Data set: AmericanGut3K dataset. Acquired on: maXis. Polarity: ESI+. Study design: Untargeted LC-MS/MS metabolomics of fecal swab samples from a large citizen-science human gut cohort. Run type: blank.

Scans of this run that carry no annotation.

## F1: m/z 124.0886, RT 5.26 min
abundant [> 30 %]: m/z 124.086
low abundance [≤ 10 %]: m/z 90.946 112.947 99.949

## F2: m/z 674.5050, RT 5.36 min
abundant [> 30 %]: m/z 674.511 175.130 97.064 291.219
less abundant [10–30 %]: m/z 213.166 117.092 629.072 270.111 490.770 629.025

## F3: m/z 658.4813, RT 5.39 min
abundant [> 30 %]: m/z 117.092
less abundant [10–30 %]: m/z 233.174 175.131 291.217 309.241
low abundance [≤ 10 %]: m/z 318.820 638.304 115.079 658.479 159.140

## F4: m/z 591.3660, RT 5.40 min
abundant [> 30 %]: m/z 591.373
less abundant [10–30 %]: m/z 530.523 253.150 545.374 558.843 267.945
low abundance [≤ 10 %]: m/z 418.017 457.798 385.280 233.101

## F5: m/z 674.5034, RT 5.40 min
abundant [> 30 %]: m/z 674.510
less abundant [10–30 %]: m/z 233.178 426.482 569.010 600.266 117.090 178.931 592.922 537.484 655.970

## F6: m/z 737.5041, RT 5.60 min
abundant [> 30 %]: m/z 737.505
low abundance [≤ 10 %]: m/z 86.097 724.454 733.557 237.059 665.065 734.562 145.100 249.146 555.305

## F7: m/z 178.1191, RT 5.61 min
abundant [> 30 %]: m/z 178.123
less abundant [10–30 %]: m/z 119.052 97.024
low abundance [≤ 10 %]: m/z 150.024 120.052 112.075 137.101 116.002

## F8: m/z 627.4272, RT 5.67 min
abundant [> 30 %]: m/z 624.039
less abundant [10–30 %]: m/z 625.033 245.940
low abundance [≤ 10 %]: m/z 244.931 228.933 625.258 87.044 623.035 244.072 165.023

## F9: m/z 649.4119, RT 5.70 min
abundant [> 30 %]: m/z 649.408
less abundant [10–30 %]: m/z 603.390
low abundance [≤ 10 %]: m/z 603.420 317.190 323.862 381.092 394.955 250.938 155.009 645.358

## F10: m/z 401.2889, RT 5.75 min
abundant [> 30 %]: m/z 401.288
less abundant [10–30 %]: m/z 399.258 382.018 377.008
low abundance [≤ 10 %]: m/z 175.928 311.953 257.135 296.940 347.992 329.954

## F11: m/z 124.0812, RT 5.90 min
abundant [> 30 %]: m/z 108.960 81.073

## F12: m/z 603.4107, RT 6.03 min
abundant [> 30 %]: m/z 603.410
less abundant [10–30 %]: m/z 561.373
low abundance [≤ 10 %]: m/z 341.333 140.073 443.003 485.264 303.089 562.015 601.597 561.028

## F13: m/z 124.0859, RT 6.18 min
abundant [> 30 %]: m/z 124.087
less abundant [10–30 %]: m/z 124.039

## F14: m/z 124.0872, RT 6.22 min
abundant [> 30 %]: m/z 124.086
less abundant [10–30 %]: m/z 124.038 123.089
low abundance [≤ 10 %]: m/z 124.444

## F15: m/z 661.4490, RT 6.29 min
abundant [> 30 %]: m/z 661.450
less abundant [10–30 %]: m/z 658.483 659.389
low abundance [≤ 10 %]: m/z 355.236 237.051 352.057 524.957 658.931 227.196 113.955

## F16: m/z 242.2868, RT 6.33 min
abundant [> 30 %]: m/z 242.283
less abundant [10–30 %]: m/z 220.053
low abundance [≤ 10 %]: m/z 165.984 216.125 223.202 166.948 128.953 215.875 85.083 141.104

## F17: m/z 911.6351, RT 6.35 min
abundant [> 30 %]: m/z 911.629
less abundant [10–30 %]: m/z 320.822
low abundance [≤ 10 %]: m/z 908.698 283.261 86.094 125.036 438.206 405.121 99.019 428.975

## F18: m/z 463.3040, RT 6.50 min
abundant [> 30 %]: m/z 463.308
less abundant [10–30 %]: m/z 142.951 358.147
low abundance [≤ 10 %]: m/z 445.149 423.823 134.992 179.142 420.727 249.180 277.801

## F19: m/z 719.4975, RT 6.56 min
abundant [> 30 %]: m/z 719.492
less abundant [10–30 %]: m/z 449.260 568.902
low abundance [≤ 10 %]: m/z 657.724 717.438 98.919 404.959 332.249 332.214 184.080

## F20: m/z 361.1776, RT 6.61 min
abundant [> 30 %]: m/z 361.181
less abundant [10–30 %]: m/z 273.201
low abundance [≤ 10 %]: m/z 342.247 109.097 228.200 221.081 342.369 251.246 232.175 259.159

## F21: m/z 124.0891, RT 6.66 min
abundant [> 30 %]: m/z 124.088
less abundant [10–30 %]: m/z 124.037
low abundance [≤ 10 %]: m/z 123.094

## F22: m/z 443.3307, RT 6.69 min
abundant [> 30 %]: m/z 441.302 381.254 101.074 212.949 271.170 80.949 98.919 423.761 233.159 130.083

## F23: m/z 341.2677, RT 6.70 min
abundant [> 30 %]: m/z 341.265
less abundant [10–30 %]: m/z 85.078
low abundance [≤ 10 %]: m/z 138.095 121.069 82.945 103.084 127.073 150.078 207.171 339.160

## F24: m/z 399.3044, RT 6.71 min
abundant [> 30 %]: m/z 399.309
less abundant [10–30 %]: m/z 379.328
low abundance [≤ 10 %]: m/z 381.323 119.084 243.938 345.993 397.319 274.937 397.254 255.122

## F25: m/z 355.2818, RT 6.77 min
abundant [> 30 %]: m/z 355.280 331.307
less abundant [10–30 %]: m/z 101.035 131.087 302.258
low abundance [≤ 10 %]: m/z 251.195 230.137 147.085 353.259 245.194

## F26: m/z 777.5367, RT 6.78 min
abundant [> 30 %]: m/z 777.539
less abundant [10–30 %]: m/z 773.575
low abundance [≤ 10 %]: m/z 89.061 87.046 774.060 457.311 516.094 419.260 97.097 211.037

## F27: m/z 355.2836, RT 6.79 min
abundant [> 30 %]: m/z 355.286
less abundant [10–30 %]: m/z 332.300 147.083 331.301
low abundance [≤ 10 %]: m/z 143.089 131.091 264.175 77.007 349.275 103.054

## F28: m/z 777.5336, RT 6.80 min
abundant [> 30 %]: m/z 777.529
less abundant [10–30 %]: m/z 187.108 339.271
low abundance [≤ 10 %]: m/z 475.278 718.776 759.012 111.112 512.059 703.411 366.898

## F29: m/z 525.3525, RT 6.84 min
abundant [> 30 %]: m/z 525.351
less abundant [10–30 %]: m/z 509.407 117.091 186.124 273.198 522.880
low abundance [≤ 10 %]: m/z 267.151 133.094 449.371 134.094

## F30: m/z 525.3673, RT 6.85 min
abundant [> 30 %]: m/z 509.408 89.065 510.415 239.157 178.079 280.269 273.186 164.934 215.146 274.189
